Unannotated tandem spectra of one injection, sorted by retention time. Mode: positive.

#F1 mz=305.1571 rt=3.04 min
| m/z | rel. int. |
|---|---|
| 175.004 | 36 |
| 193.018 | 45 |
| 193.077 | 48 |
| 194.083 | 198 |
| 195.088 | 70 |
| 211.083 | 46 |
| 226.072 | 120 |
| 271.044 | 54 |
| 275.047 | 146 |
| 276.040 | 47 |
| 284.045 | 37 |
| 303.023 | 112 |
| 305.157 | 999 |

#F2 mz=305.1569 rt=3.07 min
| m/z | rel. int. |
|---|---|
| 184.016 | 36 |
| 193.021 | 32 |
| 193.076 | 91 |
| 194.082 | 136 |
| 195.090 | 71 |
| 209.069 | 32 |
| 210.078 | 32 |
| 211.088 | 48 |
| 226.073 | 172 |
| 267.043 | 49 |
| 273.029 | 40 |
| 275.047 | 253 |
| 284.008 | 37 |
| 294.020 | 33 |
| 295.033 | 33 |
| 296.012 | 30 |
| 297.028 | 43 |
| 303.027 | 46 |
| 305.156 | 999 |

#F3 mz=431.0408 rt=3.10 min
| m/z | rel. int. |
|---|---|
| 193.073 | 32 |
| 194.084 | 63 |
| 275.046 | 999 |
| 276.049 | 121 |
| 277.044 | 87 |
| 297.026 | 118 |
| 303.029 | 42 |
| 312.029 | 38 |
| 312.992 | 52 |
| 331.006 | 159 |
| 349.014 | 120 |
| 367.023 | 114 |
| 385.041 | 112 |
| 386.037 | 43 |

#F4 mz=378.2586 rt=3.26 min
| m/z | rel. int. |
|---|---|
| 199.132 | 999 |
| 200.135 | 129 |
| 318.227 | 321 |
| 319.224 | 48 |

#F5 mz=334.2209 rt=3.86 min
| m/z | rel. int. |
|---|---|
| 109.100 | 56 |
| 125.094 | 80 |
| 153.092 | 53 |
| 171.101 | 46 |
| 199.130 | 103 |
| 215.127 | 999 |
| 216.130 | 205 |
| 217.140 | 66 |

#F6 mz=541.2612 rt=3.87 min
| m/z | rel. int. |
|---|---|
| 395.469 | 51 |
| 481.258 | 156 |
| 482.266 | 61 |
| 539.266 | 999 |
| 541.261 | 172 |

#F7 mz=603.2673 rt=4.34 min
| m/z | rel. int. |
|---|---|
| 227.058 | 426 |
| 228.062 | 48 |
| 245.069 | 553 |
| 246.072 | 57 |
| 263.079 | 316 |
| 264.083 | 38 |
| 415.163 | 999 |
| 416.166 | 213 |
| 417.166 | 41 |
| 433.175 | 51 |

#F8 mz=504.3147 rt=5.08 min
| m/z | rel. int. |
|---|---|
| 125.098 | 66 |
| 201.112 | 48 |
| 215.126 | 999 |
| 216.130 | 142 |
| 217.132 | 44 |
| 229.141 | 75 |
| 504.316 | 136 |

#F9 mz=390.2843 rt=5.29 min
| m/z | rel. int. |
|---|---|
| 97.067 | 42 |
| 107.086 | 50 |
| 121.104 | 56 |
| 149.022 | 63 |
| 163.147 | 67 |
| 271.190 | 999 |
| 272.194 | 174 |
| 390.287 | 113 |

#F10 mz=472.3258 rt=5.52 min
| m/z | rel. int. |
|---|---|
| 135.116 | 47 |
| 147.117 | 100 |
| 161.096 | 42 |
| 169.122 | 169 |
| 199.131 | 68 |
| 211.131 | 47 |
| 237.160 | 40 |
| 255.172 | 46 |
| 273.187 | 109 |
| 274.188 | 59 |
| 291.193 | 89 |
| 292.197 | 66 |
| 335.221 | 110 |
| 353.231 | 999 |
| 354.234 | 210 |
| 472.327 | 333 |

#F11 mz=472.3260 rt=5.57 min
| m/z | rel. int. |
|---|---|
| 95.089 | 43 |
| 107.085 | 30 |
| 121.101 | 39 |
| 122.103 | 31 |
| 131.084 | 48 |
| 133.100 | 38 |
| 135.116 | 57 |
| 145.100 | 45 |
| 147.114 | 36 |
| 169.123 | 94 |
| 211.134 | 51 |
| 227.181 | 31 |
| 263.195 | 52 |
| 273.184 | 114 |
| 291.196 | 86 |
| 353.231 | 999 |
| 354.233 | 301 |
| 355.240 | 55 |
| 472.328 | 342 |

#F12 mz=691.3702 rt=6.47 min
| m/z | rel. int. |
|---|---|
| 365.162 | 594 |
| 366.170 | 121 |
| 383.174 | 999 |
| 384.177 | 217 |
| 385.179 | 53 |
| 691.372 | 139 |

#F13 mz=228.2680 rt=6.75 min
| m/z | rel. int. |
|---|---|
| 212.236 | 43 |
| 228.268 | 999 |

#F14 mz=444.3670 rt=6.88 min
| m/z | rel. int. |
|---|---|
| 95.085 | 31 |
| 99.044 | 173 |
| 109.099 | 63 |
| 119.086 | 47 |
| 121.102 | 47 |
| 123.118 | 38 |
| 133.101 | 36 |
| 135.118 | 61 |
| 147.116 | 83 |
| 149.131 | 58 |
| 151.111 | 35 |
| 153.090 | 40 |
| 161.132 | 54 |
| 163.147 | 79 |
| 245.226 | 72 |
| 263.236 | 75 |
| 307.262 | 999 |
| 308.265 | 260 |
| 309.269 | 46 |
| 323.249 | 31 |
| 325.273 | 133 |
| 326.272 | 41 |
| 444.365 | 465 |

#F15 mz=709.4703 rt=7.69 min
| m/z | rel. int. |
|---|---|
| 709.470 | 999 |

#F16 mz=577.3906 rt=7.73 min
| m/z | rel. int. |
|---|---|
| 577.322 | 36 |
| 577.393 | 999 |

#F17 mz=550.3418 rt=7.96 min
| m/z | rel. int. |
|---|---|
| 119.060 | 34 |
| 147.114 | 42 |
| 175.111 | 121 |
| 195.092 | 32 |
| 212.117 | 599 |
| 213.120 | 77 |
| 283.168 | 999 |
| 284.173 | 213 |
| 285.172 | 44 |
| 339.230 | 272 |
| 340.234 | 68 |
| 341.241 | 34 |
| 547.384 | 61 |
| 548.368 | 36 |
| 550.338 | 149 |

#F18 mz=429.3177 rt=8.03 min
| m/z | rel. int. |
|---|---|
| 307.264 | 102 |
| 308.271 | 95 |
| 429.317 | 999 |

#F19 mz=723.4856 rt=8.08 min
| m/z | rel. int. |
|---|---|
| 133.081 | 29 |
| 723.485 | 999 |

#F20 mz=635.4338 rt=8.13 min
| m/z | rel. int. |
|---|---|
| 635.435 | 999 |

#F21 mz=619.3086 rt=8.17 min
| m/z | rel. int. |
|---|---|
| 133.085 | 37 |
| 283.266 | 35 |
| 499.362 | 101 |
| 617.362 | 58 |
| 619.308 | 999 |

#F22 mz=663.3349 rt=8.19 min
| m/z | rel. int. |
|---|---|
| 543.386 | 66 |
| 663.333 | 999 |

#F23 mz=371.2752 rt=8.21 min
| m/z | rel. int. |
|---|---|
| 283.259 | 49 |
| 324.329 | 79 |
| 371.276 | 999 |

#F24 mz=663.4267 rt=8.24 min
| m/z | rel. int. |
|---|---|
| 661.392 | 51 |
| 663.427 | 999 |

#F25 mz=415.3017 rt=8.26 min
| m/z | rel. int. |
|---|---|
| 132.101 | 83 |
| 283.262 | 34 |
| 309.277 | 153 |
| 310.288 | 40 |
| 415.302 | 999 |

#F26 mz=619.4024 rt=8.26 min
| m/z | rel. int. |
|---|---|
| 499.356 | 28 |
| 619.401 | 999 |

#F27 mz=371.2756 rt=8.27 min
| m/z | rel. int. |
|---|---|
| 283.263 | 236 |
| 309.278 | 68 |
| 310.308 | 407 |
| 311.308 | 132 |
| 371.275 | 999 |

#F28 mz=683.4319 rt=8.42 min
| m/z | rel. int. |
|---|---|
| 683.434 | 999 |

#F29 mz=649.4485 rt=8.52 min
| m/z | rel. int. |
|---|---|
| 133.088 | 15 |
| 649.449 | 999 |

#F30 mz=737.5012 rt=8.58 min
| m/z | rel. int. |
|---|---|
| 737.501 | 999 |

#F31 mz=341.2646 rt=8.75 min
| m/z | rel. int. |
|---|---|
| 106.089 | 81 |
| 283.263 | 127 |
| 326.308 | 53 |
| 341.265 | 999 |

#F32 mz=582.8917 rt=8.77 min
| m/z | rel. int. |
|---|---|
| 102.069 | 213 |
| 117.089 | 208 |
| 133.087 | 999 |
| 144.075 | 337 |
| 146.097 | 291 |
| 155.099 | 224 |
| 166.089 | 540 |
| 177.113 | 636 |
| 178.113 | 187 |
| 188.102 | 431 |
| 221.131 | 377 |
| 265.160 | 213 |
| 271.265 | 201 |
| 289.159 | 316 |
| 333.185 | 500 |
| 375.197 | 183 |
| 377.211 | 626 |
| 429.275 | 206 |
| 463.260 | 280 |

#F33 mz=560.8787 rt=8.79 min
| m/z | rel. int. |
|---|---|
| 102.069 | 317 |
| 117.090 | 310 |
| 133.085 | 999 |
| 144.076 | 794 |
| 166.091 | 579 |
| 177.110 | 860 |
| 178.112 | 257 |
| 188.101 | 187 |
| 199.090 | 214 |
| 210.113 | 168 |
| 221.138 | 442 |
| 232.130 | 161 |
| 233.060 | 165 |
| 289.160 | 383 |
| 333.186 | 379 |
| 334.194 | 159 |
| 375.200 | 347 |
| 377.211 | 599 |
| 419.222 | 218 |
| 421.236 | 161 |
| 507.273 | 211 |

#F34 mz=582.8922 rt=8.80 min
| m/z | rel. int. |
|---|---|
| 133.085 | 974 |
| 144.076 | 533 |
| 166.089 | 423 |
| 177.109 | 999 |
| 178.119 | 285 |
| 188.100 | 273 |
| 333.188 | 268 |

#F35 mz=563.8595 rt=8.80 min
| m/z | rel. int. |
|---|---|
| 133.086 | 71 |
| 144.077 | 66 |
| 166.090 | 31 |
| 177.113 | 36 |
| 188.101 | 23 |
| 289.161 | 23 |
| 333.187 | 40 |
| 377.217 | 32 |
| 421.237 | 23 |
| 435.217 | 26 |
| 561.398 | 181 |
| 563.858 | 999 |

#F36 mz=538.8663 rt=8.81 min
| m/z | rel. int. |
|---|---|
| 133.086 | 999 |
| 144.076 | 723 |
| 146.094 | 154 |
| 166.089 | 406 |
| 177.111 | 957 |
| 188.102 | 343 |
| 199.124 | 161 |
| 221.138 | 450 |
| 289.159 | 343 |
| 331.170 | 157 |
| 333.186 | 482 |
| 375.201 | 306 |
| 377.211 | 674 |
| 391.187 | 146 |
| 413.288 | 215 |
| 419.223 | 298 |
| 421.236 | 224 |
| 463.250 | 207 |
| 481.265 | 183 |
| 525.284 | 310 |

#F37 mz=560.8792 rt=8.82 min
| m/z | rel. int. |
|---|---|
| 102.065 | 359 |
| 133.086 | 999 |
| 144.075 | 514 |
| 177.111 | 741 |
| 333.184 | 517 |
| 377.214 | 735 |
| 419.226 | 373 |
| 421.245 | 340 |

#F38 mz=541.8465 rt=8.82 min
| m/z | rel. int. |
|---|---|
| 117.091 | 25 |
| 133.086 | 71 |
| 144.077 | 60 |
| 166.088 | 29 |
| 177.111 | 85 |
| 188.102 | 55 |
| 221.137 | 30 |
| 289.161 | 40 |
| 333.186 | 71 |
| 377.210 | 56 |
| 378.216 | 24 |
| 419.225 | 34 |
| 421.238 | 34 |
| 463.238 | 25 |
| 539.345 | 24 |
| 541.847 | 999 |

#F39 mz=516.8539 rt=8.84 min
| m/z | rel. int. |
|---|---|
| 102.069 | 122 |
| 133.085 | 950 |
| 144.076 | 999 |
| 155.095 | 154 |
| 166.088 | 552 |
| 175.099 | 151 |
| 177.111 | 865 |
| 188.102 | 167 |
| 221.137 | 264 |
| 289.163 | 223 |
| 311.293 | 165 |
| 333.187 | 586 |
| 375.198 | 183 |
| 377.214 | 342 |
| 378.213 | 139 |
| 399.267 | 124 |
| 421.237 | 174 |
| 457.308 | 186 |
| 463.251 | 136 |
| 507.286 | 131 |

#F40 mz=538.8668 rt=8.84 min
| m/z | rel. int. |
|---|---|
| 124.079 | 377 |
| 133.086 | 999 |
| 144.077 | 264 |
| 155.101 | 262 |
| 166.089 | 467 |
| 177.111 | 463 |
| 188.103 | 208 |
| 215.130 | 251 |
| 221.139 | 241 |
| 283.261 | 350 |
| 289.162 | 363 |
| 333.188 | 589 |
| 334.186 | 214 |
| 377.212 | 307 |
| 378.220 | 231 |
| 413.286 | 225 |
| 463.245 | 214 |

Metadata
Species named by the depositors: Homo sapiens
MS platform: maXis
Sample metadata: material: child mattress dust; health: asthma
Data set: Mattress Dust
MassIVE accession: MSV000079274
